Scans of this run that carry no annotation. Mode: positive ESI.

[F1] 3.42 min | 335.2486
335.252: 1000 / 333.267: 55 / 333.230: 91 /
315.243: 20 / 306.952: 19 / 306.199: 62 /
299.246: 42 / 291.226: 58 / 289.141: 19 /
277.190: 44 / 263.114: 61 / 257.115: 60 /
249.193: 37 / 247.159: 45 / 235.140: 36 /
228.207: 45 / 221.201: 62 / 221.120: 35 /
215.109: 38 / 193.087: 55 / 190.165: 102 /
181.089: 28 / 167.142: 69 / 149.094: 49 /
145.118: 63 / 131.110: 94 / 109.090: 70 /
106.053: 66

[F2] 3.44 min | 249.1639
249.161: 1000 / 233.127: 53 / 233.093: 32 /
232.143: 40 / 221.080: 85 / 206.125: 82 /
191.188: 83 / 190.128: 111 / 175.088: 72 /
161.105: 61 / 147.097: 105

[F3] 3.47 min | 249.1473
249.145: 1000 / 247.173: 43 / 233.158: 46 /
232.065: 48 / 222.182: 34 / 219.053: 40 /
214.079: 59 / 190.115: 35 / 189.117: 33 /
186.139: 52 / 172.106: 40 / 167.067: 38 /
163.116: 75 / 159.113: 17 / 145.100: 51 /
139.078: 38 / 109.064: 60 / 107.052: 59

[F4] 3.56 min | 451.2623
451.264: 1000 / 449.252: 244 / 434.244: 71 /
433.278: 59 / 362.254: 59 / 349.204: 71 /
335.145: 66 / 308.178: 64 / 303.087: 72 /
301.101: 66 / 290.179: 59 / 283.168: 63 /
267.152: 110 / 261.083: 60 / 245.135: 64 /
239.093: 60 / 235.097: 58 / 220.132: 59 /
191.140: 98 / 183.097: 60 / 182.125: 70 /
181.123: 60 / 175.155: 65 / 173.100: 73 /
169.130: 67 / 167.075: 60 / 149.101: 66 /
117.067: 64

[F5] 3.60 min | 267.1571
267.154: 1000 / 265.099: 74 / 249.875: 34 /
249.301: 57 / 249.102: 61 / 248.777: 30 /
248.160: 29 / 246.272: 19 / 233.145: 33 /
231.138: 51 / 230.079: 66 / 209.118: 112 /
205.087: 71 / 175.058: 42 / 172.110: 40 /
169.125: 88 / 167.106: 39 / 120.062: 78 /
119.082: 51

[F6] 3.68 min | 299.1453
299.145: 1000 / 297.144: 262 / 295.106: 152 /
281.155: 104 / 279.208: 94 / 279.137: 63 /
274.064: 102 / 265.178: 163 / 258.234: 78 /
245.164: 78 / 243.172: 63 / 239.066: 109 /
223.077: 85 / 213.085: 22 / 212.166: 83 /
200.998: 57 / 199.032: 118 / 197.060: 104 /
177.081: 85 / 177.051: 96 / 173.057: 70 /
165.091: 70 / 133.068: 68 / 125.021: 126 /
118.974: 20 / 107.048: 209 / 94.120: 33

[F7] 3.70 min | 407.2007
407.203: 1000 / 405.228: 104 / 405.163: 59 /
391.255: 61 / 390.196: 78 / 355.305: 55 /
327.227: 60 / 303.200: 54 / 294.141: 69 /
293.137: 151 / 291.156: 133 / 275.116: 57 /
265.141: 84 / 252.128: 120 / 252.085: 48 /
251.126: 413 / 249.141: 52 / 241.051: 50 /
233.109: 52 / 226.082: 51 / 225.090: 48 /
215.131: 57 / 208.060: 65 / 194.122: 46 /
181.119: 50 / 171.137: 46 / 167.067: 136 /
120.051: 50

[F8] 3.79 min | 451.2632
451.266: 1000 / 449.241: 240 / 434.251: 67 /
431.228: 77 / 418.262: 76 / 391.176: 61 /
366.231: 70 / 349.163: 68 / 335.177: 119 /
333.206: 57 / 333.159: 80 / 321.165: 65 /
313.215: 73 / 300.091: 86 / 282.210: 66 /
269.117: 53 / 251.133: 65 / 249.147: 56 /
243.094: 73 / 237.115: 56 / 236.096: 81 /
227.132: 106 / 203.086: 57 / 195.109: 58 /
173.117: 57 / 163.072: 56 / 126.105: 106 /
121.038: 116

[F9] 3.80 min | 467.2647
467.260: 777 / 465.253: 1000 / 452.261: 153 /
447.235: 164 / 423.190: 129 / 399.150: 143 /
396.114: 151 / 391.230: 153 / 388.259: 139 /
343.229: 137 / 309.161: 243 / 308.139: 125 /
305.168: 131 / 293.203: 219 / 289.179: 239 /
267.156: 241 / 252.136: 174 / 251.129: 141 /
239.124: 133 / 225.109: 180 / 215.129: 235 /
184.074: 139 / 173.130: 161 / 169.088: 137 /
167.074: 127 / 165.046: 125 / 144.110: 145 /
95.087: 129

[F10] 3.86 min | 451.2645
451.264: 1000 / 449.249: 415 / 449.209: 77 /
433.258: 46 / 431.244: 68 / 415.232: 60 /
405.202: 45 / 397.218: 40 / 393.219: 46 /
393.181: 63 / 359.183: 41 / 335.183: 150 /
331.200: 58 / 317.217: 40 / 303.104: 53 /
299.088: 66 / 293.220: 43 / 267.085: 46 /
263.082: 54 / 218.088: 41 / 203.096: 40 /
185.078: 74 / 179.103: 42 / 178.113: 39 /
155.076: 48 / 141.068: 43 / 130.122: 50 /
119.088: 68

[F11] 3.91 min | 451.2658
451.266: 1000 / 449.243: 247 / 449.205: 70 /
435.265: 146 / 435.233: 54 / 433.268: 77 /
431.240: 49 / 412.277: 48 / 402.040: 47 /
399.260: 69 / 349.195: 62 / 289.123: 54 /
267.125: 61 / 255.184: 52 / 251.160: 879 /
249.153: 86 / 247.088: 51 / 231.098: 48 /
225.107: 166 / 192.121: 54 / 179.140: 55 /
177.114: 65 / 163.071: 71 / 158.103: 49 /
156.078: 55 / 139.050: 54 / 133.086: 53 /
89.064: 55

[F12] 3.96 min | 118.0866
118.122: 395 / 118.087: 1000 / 118.040: 113

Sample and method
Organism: Homo sapiens
Mass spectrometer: maXis
Preparation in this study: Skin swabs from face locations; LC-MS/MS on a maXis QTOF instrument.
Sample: treatment: no cleanser (washout, water only); time: end of washout, week 4; material: facial skin swab
Study: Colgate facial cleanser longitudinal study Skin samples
